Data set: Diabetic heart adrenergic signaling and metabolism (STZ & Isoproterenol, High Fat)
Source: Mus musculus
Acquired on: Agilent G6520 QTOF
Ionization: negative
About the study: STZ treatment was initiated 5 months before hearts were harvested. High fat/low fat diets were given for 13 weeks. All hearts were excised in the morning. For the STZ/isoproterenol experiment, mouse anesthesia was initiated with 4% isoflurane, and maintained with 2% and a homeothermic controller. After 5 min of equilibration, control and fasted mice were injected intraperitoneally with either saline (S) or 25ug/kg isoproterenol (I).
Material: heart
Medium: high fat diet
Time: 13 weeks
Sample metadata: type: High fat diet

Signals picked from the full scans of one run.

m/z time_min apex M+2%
728.547 2.28 1.2e3 -
461.181 2.28 1.1e3 -
993.932 2.28 1.1e3 -
515.141 2.30 1.7e3 -
689.508 2.30 1.5e3 -
615.885 2.30 1.1e3 -
877.930 2.30 1.0e3 -
739.565 2.30 9.6e2 -
661.484 2.32 3.2e3 49
635.195 2.32 3.1e3 52
702.595 2.32 2.9e3 -
136.889 2.32 2.9e3 -
646.586 2.32 2.5e3 -
755.531 2.32 2.3e3 -
124.005 2.32 1.8e3 -
465.197 2.32 9.6e2 -
841.950 2.33 3.8e3 -
1159.968 2.33 2.2e3 34
631.508 2.33 1.5e3 -
613.890 2.33 1.4e3 -
749.536 2.33 1.3e3 -
135.891 2.33 1.3e3 -
517.141 2.33 1.2e3 -
691.518 2.33 1.1e3 -
501.092 2.33 9.5e2 -
745.910 2.33 9.1e2 -
889.942 2.33 8.7e2 -
286.095 2.33 8.7e2 -
321.068 2.35 4.1e3 51
709.541 2.35 4.1e3 -
751.555 2.35 2.5e3 -
395.087 2.35 2.1e3 -
645.541 2.35 1.6e3 -
1009.986 2.35 1.4e3 -
691.963 2.35 1.3e3 -
714.572 2.35 1.0e3 -
277.054 2.37 4.5e3 -
93.033 2.37 4.3e3 -
367.236 2.37 3.8e3 -
516.143 2.37 9.9e2 -
463.186 2.37 8.5e2 -
357.102 2.38 3.5e3 -
593.861 2.38 2.6e3 -
519.100 2.38 2.0e3 -
205.032 2.38 1.6e3 -
563.289 2.38 1.0e3 -
331.259 2.40 2.9e3 -
271.096 2.40 2.7e3 -
516.292 2.40 2.4e3 -
329.243 2.40 2.1e3 -
476.304 2.40 1.8e3 -
1185.710 2.40 8.5e2 -
518.312 2.42 3.4e3 -
954.561 2.42 2.9e3 -
1002.565 2.42 2.8e3 -
1000.549 2.42 2.6e3 -
551.299 2.42 2.4e3 -
1024.553 2.42 2.3e3 -
485.255 2.42 2.2e3 -
992.579 2.42 1.9e3 -
465.119 2.42 1.7e3 -
472.206 2.42 1.6e3 -
848.563 2.42 1.6e3 -
415.295 2.42 1.6e3 -
146.079 2.42 1.5e3 -
1016.576 2.42 1.5e3 -
802.574 2.42 1.5e3 -
588.319 2.42 1.4e3 -
1014.565 2.42 1.4e3 -
512.248 2.42 1.3e3 -
446.187 2.42 1.2e3 -
1129.669 2.42 9.6e2 -
767.527 2.42 8.6e2 -
498.223 2.42 8.5e2 -
1004.581 2.43 4.3e3 41
748.513 2.43 4.2e3 -
520.329 2.43 3.9e3 -
952.548 2.43 3.7e3 -
550.302 2.43 3.6e3 -
990.562 2.43 3.5e3 -
224.065 2.43 3.5e3 -
498.331 2.43 3.1e3 -
564.344 2.43 3.0e3 -
774.535 2.43 2.4e3 -
1018.594 2.43 2.4e3 -
981.579 2.43 2.2e3 -
242.076 2.43 2.1e3 -
393.235 2.43 2.1e3 -
817.593 2.43 2.0e3 -
776.558 2.43 2.0e3 66
966.564 2.43 1.9e3 -
478.300 2.43 1.8e3 -
994.595 2.43 1.7e3 -
804.587 2.43 1.7e3 -
145.011 2.43 1.7e3 -
746.498 2.43 1.5e3 -
778.575 2.43 1.4e3 -
724.510 2.43 1.3e3 -
125.030 2.43 1.3e3 -
819.595 2.43 1.1e3 -
168.042 2.43 1.0e3 -
187.082 2.43 9.7e2 -
448.273 2.43 9.0e2 -
1047.619 2.43 8.8e2 -
896.609 2.43 8.6e2 -
930.565 2.45 4.1e3 -
928.549 2.45 3.7e3 -
241.078 2.45 3.6e3 -
472.316 2.45 2.4e3 -
271.221 2.45 2.2e3 -
526.302 2.45 1.9e3 -
299.249 2.45 1.4e3 -
407.210 2.45 1.3e3 -
202.104 2.45 1.3e3 -
698.501 2.45 1.2e3 -
78.958 2.45 1.2e3 -
968.578 2.45 1.1e3 -
750.539 2.45 1.0e3 -
764.519 2.45 1.0e3 -
449.261 2.45 1.0e3 -
788.513 2.45 8.8e2 -
958.593 2.47 4.5e3 -
468.239 2.47 4.1e3 -
492.299 2.47 3.7e3 -
124.999 2.47 2.8e3 -
918.568 2.47 2.8e3 -
267.191 2.47 2.7e3 -
465.288 2.47 2.5e3 -
570.336 2.47 2.5e3 -
332.053 2.47 2.2e3 -
957.582 2.47 2.1e3 -
970.594 2.47 2.1e3 -
972.608 2.47 1.9e3 -
497.264 2.47 1.9e3 -
451.272 2.47 1.8e3 -
944.581 2.47 1.8e3 -
942.568 2.47 1.6e3 -
636.345 2.47 1.5e3 -
423.245 2.47 1.5e3 -
614.299 2.47 1.3e3 -
820.587 2.47 1.2e3 -
640.327 2.47 9.1e2 -
571.332 2.47 8.8e2 -
916.581 2.47 8.5e2 -
241.176 2.48 4.7e3 -
496.273 2.48 4.5e3 -
1025.610 2.48 3.8e3 60
974.623 2.48 3.1e3 -
479.291 2.48 2.9e3 -
243.191 2.48 2.8e3 -
239.160 2.48 2.5e3 -
356.096 2.48 2.5e3 -
419.250 2.48 1.9e3 -
516.298 2.48 1.7e3 -
470.297 2.48 1.3e3 -
466.303 2.48 1.0e3 -
442.271 2.48 9.8e2 -
590.301 2.50 4.5e3 -
634.367 2.50 3.3e3 -
296.075 2.50 2.0e3 -
491.231 2.50 1.3e3 -
603.949 2.50 1.1e3 -
447.279 2.50 1.0e3 -
227.061 2.50 9.8e2 -
215.160 2.52 4.0e3 -
431.209 2.52 2.3e3 -
610.386 2.52 1.6e3 -
473.249 2.52 1.1e3 -
944.919 2.52 8.1e2 -
213.143 2.53 2.2e3 -
467.185 2.53 1.9e3 -
509.231 2.53 1.8e3 -
521.232 2.53 1.7e3 -
511.222 2.53 1.1e3 -
263.039 2.55 1.6e3 -
136.889 2.55 1.0e3 -
794.934 2.55 9.5e2 -
766.415 2.55 9.0e2 -
894.928 2.55 8.4e2 -
581.948 2.57 1.0e3 -
818.595 2.57 9.2e2 -
187.129 2.58 3.5e3 -
636.207 2.58 8.5e2 -
519.104 2.60 9.5e2 -
199.032 2.60 8.6e2 -
227.065 2.60 8.6e2 -
602.308 2.62 3.7e3 -
322.986 2.62 1.1e3 -
698.493 2.62 8.2e2 -
818.579 2.63 9.6e2 -
277.117 2.63 9.4e2 -
116.960 2.63 8.8e2 -
154.944 2.65 1.9e3 -
208.068 2.65 9.4e2 -
519.098 2.65 8.8e2 -
304.058 2.65 8.5e2 -
844.928 2.65 8.1e2 -
223.079 2.66 1.3e3 -
248.968 2.66 1.3e3 -
380.965 2.66 9.0e2 -
